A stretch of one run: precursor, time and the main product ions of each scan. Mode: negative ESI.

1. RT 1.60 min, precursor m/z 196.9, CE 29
61.6, 1000
180.8, 24
152.0, 23

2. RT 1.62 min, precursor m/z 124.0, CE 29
61.7, 1000
79.8, 552
123.9, 327
79.1, 188
105.0, 117
103.8, 60
105.9, 35
59.8, 33
92.8, 33
91.7, 25

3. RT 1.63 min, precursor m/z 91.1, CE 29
90.8, 1000
72.9, 1

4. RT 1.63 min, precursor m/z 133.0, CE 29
132.9, 1000
114.8, 23

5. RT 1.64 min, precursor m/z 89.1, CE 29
70.9, 1000

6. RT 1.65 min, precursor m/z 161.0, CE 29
116.8, 1000
130.8, 509
112.9, 290
100.8, 237
132.8, 236
88.8, 163
142.9, 157
96.8, 120
72.6, 106
161.0, 101
58.7, 78
132.2, 76
114.8, 67
84.9, 66
98.9, 50
70.7, 47
82.9, 41
86.7, 35
128.8, 32
74.8, 26
140.9, 22
102.9, 21
124.9, 21
129.7, 20

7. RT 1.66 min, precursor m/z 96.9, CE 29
96.7, 1000
52.8, 23

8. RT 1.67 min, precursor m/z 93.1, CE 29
92.8, 1000
60.8, 10

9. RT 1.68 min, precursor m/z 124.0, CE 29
61.6, 1000
79.6, 677
123.8, 338
104.9, 117
78.5, 38
92.8, 36
103.8, 30
91.9, 27

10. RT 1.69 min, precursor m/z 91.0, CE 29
90.8, 1000
71.9, 1
59.9, 1
70.9, 1

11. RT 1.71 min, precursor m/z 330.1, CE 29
312.1, 1000
313.1, 92

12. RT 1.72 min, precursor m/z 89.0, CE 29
88.8, 1000
87.9, 233

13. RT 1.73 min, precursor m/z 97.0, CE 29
96.7, 1000
52.7, 25

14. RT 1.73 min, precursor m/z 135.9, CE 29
135.8, 1000
116.8, 13
90.8, 13
105.9, 6

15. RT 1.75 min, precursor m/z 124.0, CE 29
61.7, 1000
79.8, 628
79.2, 254
123.8, 246
104.9, 142
61.1, 41
103.8, 39
91.9, 37
59.8, 36
105.9, 31
76.9, 24

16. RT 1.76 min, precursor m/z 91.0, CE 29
90.8, 1000
89.8, 126

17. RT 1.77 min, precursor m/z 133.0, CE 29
132.8, 1000
114.8, 36

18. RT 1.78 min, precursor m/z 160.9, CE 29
116.9, 1000
130.9, 507
100.8, 315
132.9, 291
112.9, 229
142.8, 187
96.8, 150
88.8, 130
161.0, 115
114.8, 90
72.8, 85
86.7, 52
70.7, 45
82.8, 44
58.7, 40
125.0, 39
84.8, 35
98.9, 32
131.8, 27
129.9, 23
102.8, 22
80.8, 22

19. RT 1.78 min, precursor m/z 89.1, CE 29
88.7, 1000
70.8, 10

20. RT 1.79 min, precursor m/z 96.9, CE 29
96.7, 1000
52.8, 25

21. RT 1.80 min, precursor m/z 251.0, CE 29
161.0, 1000
100.9, 99
112.8, 60
159.0, 50
142.8, 41

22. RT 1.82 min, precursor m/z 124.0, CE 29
61.7, 1000
79.6, 783
123.8, 312
104.8, 93
103.9, 25

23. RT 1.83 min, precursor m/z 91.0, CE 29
90.8, 1000
89.0, 6
72.9, 1
76.1, 1
77.0, 1

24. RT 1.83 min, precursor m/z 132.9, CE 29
133.0, 1000
114.9, 48

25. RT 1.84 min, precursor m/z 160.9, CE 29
116.9, 1000
130.8, 438
132.9, 294
100.8, 197
112.9, 183
161.0, 177
143.0, 155
72.8, 123
96.9, 115
88.7, 94
58.8, 85
114.8, 70
84.8, 56
98.9, 50
82.9, 45
70.9, 33
86.7, 26
74.7, 26
124.8, 25
128.7, 24
80.9, 23

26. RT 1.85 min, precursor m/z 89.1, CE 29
88.8, 1000
76.1, 1

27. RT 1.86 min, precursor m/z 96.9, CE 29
96.7, 1000
52.6, 27

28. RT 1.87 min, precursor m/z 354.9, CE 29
311.1, 1000

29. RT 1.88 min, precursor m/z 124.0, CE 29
61.7, 1000
79.6, 713
123.9, 239
105.0, 57
103.8, 31
92.7, 25
91.6, 21

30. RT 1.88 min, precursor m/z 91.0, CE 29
90.7, 1000
89.1, 9
76.9, 2
71.9, 1

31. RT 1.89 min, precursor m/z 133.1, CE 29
132.9, 1000
114.7, 50

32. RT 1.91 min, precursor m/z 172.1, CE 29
171.9, 1000
154.0, 992
153.0, 509
72.8, 32

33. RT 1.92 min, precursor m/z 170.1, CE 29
153.0, 1000
152.0, 569
170.1, 382
154.0, 45
71.9, 39

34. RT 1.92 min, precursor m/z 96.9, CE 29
96.7, 1000
52.6, 25

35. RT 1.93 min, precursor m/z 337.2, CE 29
190.9, 1000
163.0, 61

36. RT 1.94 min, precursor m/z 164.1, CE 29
163.9, 1000
146.9, 660
71.8, 17

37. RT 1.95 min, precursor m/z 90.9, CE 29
90.7, 1000
89.1, 15
75.9, 1
72.9, 1
71.9, 1

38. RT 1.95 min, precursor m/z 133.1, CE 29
132.9, 1000
114.8, 77

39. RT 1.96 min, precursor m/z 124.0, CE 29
61.7, 1000
79.6, 642
123.8, 265
104.8, 85
103.8, 50
91.9, 23

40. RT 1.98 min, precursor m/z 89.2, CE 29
88.7, 1000
89.6, 68
87.8, 66

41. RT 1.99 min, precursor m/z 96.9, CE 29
96.7, 1000
52.8, 27

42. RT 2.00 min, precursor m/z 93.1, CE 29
92.7, 1000
60.8, 10
62.0, 3

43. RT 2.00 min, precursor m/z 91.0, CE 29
90.8, 1000
76.9, 1

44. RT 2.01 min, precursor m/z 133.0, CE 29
132.9, 1000
114.9, 46

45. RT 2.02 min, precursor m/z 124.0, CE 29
61.8, 1000
79.5, 766
123.8, 251
104.9, 96
104.0, 38
59.7, 24

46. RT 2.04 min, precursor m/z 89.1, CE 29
88.8, 1000
88.0, 153

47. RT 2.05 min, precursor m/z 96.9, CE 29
96.8, 1000
52.7, 26

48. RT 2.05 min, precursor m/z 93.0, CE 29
92.7, 1000
60.9, 10
72.9, 4

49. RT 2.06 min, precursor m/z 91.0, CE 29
90.7, 1000
76.1, 1
73.0, 1

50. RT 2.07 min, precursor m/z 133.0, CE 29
132.9, 1000
114.7, 66

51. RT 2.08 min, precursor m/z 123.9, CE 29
61.6, 1000
79.5, 724
123.7, 300
104.8, 76
103.8, 22

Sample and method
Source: Nicotiana tabacum
Run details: material: leaf; strain: White Burley; method: LC-MS negative ion mode, Thermo LTQ
Title: M-CMV infected Nicotiana tabacum
Accession: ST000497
